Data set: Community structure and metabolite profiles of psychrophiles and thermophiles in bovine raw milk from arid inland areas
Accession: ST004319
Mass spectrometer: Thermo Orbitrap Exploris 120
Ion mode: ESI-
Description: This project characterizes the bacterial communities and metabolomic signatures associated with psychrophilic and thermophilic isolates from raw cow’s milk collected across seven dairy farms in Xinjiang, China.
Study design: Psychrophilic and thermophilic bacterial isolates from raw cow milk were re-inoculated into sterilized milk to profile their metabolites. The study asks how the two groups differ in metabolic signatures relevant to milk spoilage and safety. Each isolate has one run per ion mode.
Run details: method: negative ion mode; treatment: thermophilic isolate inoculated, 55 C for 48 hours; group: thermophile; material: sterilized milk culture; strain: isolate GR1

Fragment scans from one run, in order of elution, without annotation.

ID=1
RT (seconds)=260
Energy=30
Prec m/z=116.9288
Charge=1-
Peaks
73.030=1
99.926=2
116.929=100

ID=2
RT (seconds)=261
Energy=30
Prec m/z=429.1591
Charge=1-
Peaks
100.935=90
116.929=77
339.413=62
375.128=100

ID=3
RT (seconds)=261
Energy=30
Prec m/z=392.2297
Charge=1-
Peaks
58.084=74
61.989=100
180.094=87
289.744=77
307.088=89
378.976=80

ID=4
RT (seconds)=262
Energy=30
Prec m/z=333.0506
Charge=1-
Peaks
61.393=24
65.508=18
66.303=18
72.682=19
90.820=22
139.637=18
154.948=100
155.948=32
305.090=21

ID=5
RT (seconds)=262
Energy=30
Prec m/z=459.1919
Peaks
74.127=55
77.795=56
79.405=49
82.517=47
275.049=68
413.188=100

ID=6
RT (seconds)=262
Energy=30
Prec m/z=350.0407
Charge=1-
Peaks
61.989=100
106.934=63
200.147=65
296.790=65
316.172=60

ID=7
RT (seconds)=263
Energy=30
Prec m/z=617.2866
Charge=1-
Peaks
174.888=23
220.321=27
329.234=100

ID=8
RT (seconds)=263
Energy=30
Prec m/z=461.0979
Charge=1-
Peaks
81.623=13
114.462=15
173.045=100
331.002=15
414.187=18

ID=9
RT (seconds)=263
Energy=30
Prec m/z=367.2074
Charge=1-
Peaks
63.727=88
67.095=79
91.400=76
93.611=100
99.526=88
112.342=79
236.565=92
277.134=88

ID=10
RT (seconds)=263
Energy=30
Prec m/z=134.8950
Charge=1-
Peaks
134.048=7
134.867=8
134.895=100
134.939=1
135.031=3
135.046=2

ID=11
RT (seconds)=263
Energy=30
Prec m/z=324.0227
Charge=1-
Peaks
135.617=95
247.182=100
259.426=92
283.546=99

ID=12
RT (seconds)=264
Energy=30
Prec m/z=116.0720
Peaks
99.926=29
116.072=100
